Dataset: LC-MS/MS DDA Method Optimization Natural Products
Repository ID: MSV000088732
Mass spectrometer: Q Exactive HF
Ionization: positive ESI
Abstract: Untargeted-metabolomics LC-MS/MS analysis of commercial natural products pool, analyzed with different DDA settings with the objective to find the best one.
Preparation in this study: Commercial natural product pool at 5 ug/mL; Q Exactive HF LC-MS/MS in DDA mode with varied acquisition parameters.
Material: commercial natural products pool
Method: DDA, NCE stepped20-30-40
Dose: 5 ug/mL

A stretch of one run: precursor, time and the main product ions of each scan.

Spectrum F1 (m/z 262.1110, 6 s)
m/z (Th),I
73.0474,44
91.0578,52
219.8914,6
219.9134,6
221.0846,10
222.0762,3
239.0669,4
239.0749,2
239.0949,100

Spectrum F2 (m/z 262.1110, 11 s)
m/z (Th),I
58.0011,3
72.0792,3
73.0475,48
91.0578,48
92.9099,3
139.0938,3
219.9000,7
221.0844,8
239.0948,100
239.1150,2

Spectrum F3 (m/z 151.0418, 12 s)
m/z (Th),I
51.0707,35
58.0293,30
67.0549,45
73.0471,45
75.0440,50
81.0705,100
91.0576,49
93.0542,58
95.0497,28
95.0859,76
97.0481,30
100.9360,78
105.0702,55
109.0653,62
109.1015,85
123.0807,36
125.0422,26
151.0412,97

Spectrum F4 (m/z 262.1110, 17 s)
m/z (Th),I
73.0474,47
87.0940,3
88.9584,3
91.0578,55
114.0737,3
116.0529,5
219.8999,7
219.9225,6
221.0848,9
239.0950,100
255.8132,3
256.0628,3

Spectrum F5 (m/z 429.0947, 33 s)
m/z (Th),I
62.9825,2
132.0035,9
134.0187,4
149.0300,13
191.0405,13
275.1079,2
276.0932,9
293.1197,100
315.1010,3

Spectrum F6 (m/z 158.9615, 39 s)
m/z (Th),I
61.0113,84
72.0450,5
79.0219,26
80.9456,7
81.0175,25
86.0037,6
87.0019,7
98.9930,5
106.9999,10
107.9983,20
108.9962,7
116.0055,36
116.9663,15
117.0032,62
118.0017,14
126.0088,6
129.0575,11
131.0605,100

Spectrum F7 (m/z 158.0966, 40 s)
m/z (Th),I
61.0113,6
62.0190,4
72.0813,4
76.9985,4
79.0218,8
86.0041,14
95.0090,4
97.9953,3
107.0003,38
107.9982,8
108.9952,5
113.0599,4
114.9861,2
116.0055,100
117.0033,23
120.0016,3
125.0106,6
158.0965,81

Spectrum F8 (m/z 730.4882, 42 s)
m/z (Th),I
74.0970,88
147.1855,15
183.1623,100
185.1591,19
223.9365,2
277.8259,2
292.2275,3
294.2250,3
401.2947,2
403.2930,2
436.9204,2

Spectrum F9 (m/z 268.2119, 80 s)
m/z (Th),I
57.0706,9
74.0970,100
136.0623,12
193.0554,6
216.8916,20
226.0650,6
234.9013,13
244.8862,22

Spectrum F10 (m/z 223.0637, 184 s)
m/z (Th),I
56.0160,26
75.8723,32
106.0655,45
118.0652,27
178.0861,100
223.0646,40

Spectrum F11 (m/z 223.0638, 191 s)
m/z (Th),I
72.8972,25
106.0651,39
141.8783,27
176.9816,41
178.0862,100
223.0634,63

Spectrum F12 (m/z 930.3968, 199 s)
m/z (Th),I
186.0502,24
212.0296,18
216.8751,10
216.9005,25
230.0404,55
303.3381,8
334.3277,4
338.8415,4
340.1132,100
341.7069,4
574.8082,4
699.4645,5
721.1323,5

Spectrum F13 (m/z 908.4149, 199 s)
m/z (Th),I
113.1374,6
258.1131,6
274.1414,12
283.8097,5
318.0935,7
318.1313,100
359.1606,7
469.1567,7
681.2228,7
728.3447,8

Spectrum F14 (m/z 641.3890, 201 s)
m/z (Th),I
57.0706,4
70.0667,3
74.0970,100
78.9133,2
89.0601,4
133.0861,4
216.9159,13
216.9415,4
303.3187,5
327.9320,3
402.3397,3
415.2531,11
488.3420,11
620.0117,3

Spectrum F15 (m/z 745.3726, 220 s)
m/z (Th),I
144.0808,30
212.1281,16
224.1279,3
355.2013,100

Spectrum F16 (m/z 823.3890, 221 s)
m/z (Th),I
121.0812,2
144.0811,28
151.8433,2
212.1285,17
224.1288,3
255.8929,2
355.2013,100
474.2860,2
741.6865,2

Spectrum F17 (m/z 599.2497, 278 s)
m/z (Th),I
210.1547,4
218.0029,11
218.0281,6
234.1281,5
372.0333,3
394.1535,6
406.1552,12
438.1865,4
439.1910,4
466.1765,24
471.1777,8
497.1940,6
549.2090,4
555.2249,21
581.2389,4
599.2505,100

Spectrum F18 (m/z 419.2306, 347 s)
m/z (Th),I
57.0706,19
71.0862,14
74.0970,100
85.1016,9
149.0235,14
218.0576,3
346.1413,6

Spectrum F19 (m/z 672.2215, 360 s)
m/z (Th),I
92.1290,6
132.1594,6
220.0984,8
222.1151,8
237.9693,8
248.0945,24
271.9862,6
291.1716,6
301.0159,88
302.0246,29
303.0292,12
315.2534,6
329.0104,100
344.0207,17
346.0375,68
426.0657,28
456.9776,6

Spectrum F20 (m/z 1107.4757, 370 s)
m/z (Th),I
160.8459,5
303.3299,17
331.1628,5
348.1906,5
368.0369,13
369.0410,9
370.0346,100
376.1838,11
635.1662,11
678.2095,26

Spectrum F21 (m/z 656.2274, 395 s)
m/z (Th),I
83.0497,12
153.1387,7
181.1336,24
191.0730,6
207.0682,17
209.1285,17
221.1074,6
222.1151,8
270.9812,8
287.9816,8
291.1702,51
301.0143,23
303.0313,100
341.0472,7
348.0532,12
357.0420,26
385.0369,71
428.0793,14

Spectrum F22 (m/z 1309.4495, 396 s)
m/z (Th),I
181.1338,32
207.0683,17
209.1281,20
291.1705,100
299.0189,15
301.0351,87
303.0315,83
346.0549,12
348.0527,12
355.0434,29
357.0413,16
383.0387,80
384.0422,11
385.0372,68
426.0813,27
428.0787,24
636.2175,39
638.2167,45

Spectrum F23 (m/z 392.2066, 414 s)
m/z (Th),I
57.0706,11
69.0342,6
74.0970,100
165.0547,13
181.0496,22
251.0914,11
319.1174,20

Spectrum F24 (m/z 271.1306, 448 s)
m/z (Th),I
56.9227,4
271.1294,100

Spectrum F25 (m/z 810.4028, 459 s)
m/z (Th),I
94.8700,3
100.0758,10
328.1621,7
350.1448,4
396.2244,9
441.2419,3
488.8501,3
543.2955,35
571.2868,4
588.3210,13
610.2986,7
724.4060,13
742.4150,100

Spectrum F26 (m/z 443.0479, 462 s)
m/z (Th),I
69.0840,6
77.8863,6
90.9771,100
214.8437,7
375.0602,60

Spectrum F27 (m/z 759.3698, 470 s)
m/z (Th),I
91.1086,5
218.8275,19
233.0906,12
298.2321,7
308.1573,9
405.2107,52
456.8206,6
572.2787,10
602.2934,11
729.3591,11
759.3725,100

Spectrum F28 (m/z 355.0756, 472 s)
m/z (Th),I
69.0341,100
165.0548,88
202.2511,6
217.0077,78
218.7562,19
219.8638,5
287.0496,49
303.3253,7
355.0761,15

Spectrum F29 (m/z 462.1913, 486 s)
m/z (Th),I
57.0706,12
74.0970,100
107.0496,22
255.0652,88
389.1017,74

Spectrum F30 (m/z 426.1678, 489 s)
m/z (Th),I
57.0705,12
74.0970,100
215.0101,3
218.0621,8
255.0417,48
320.0453,2
335.0682,7
353.0783,20
354.8339,2
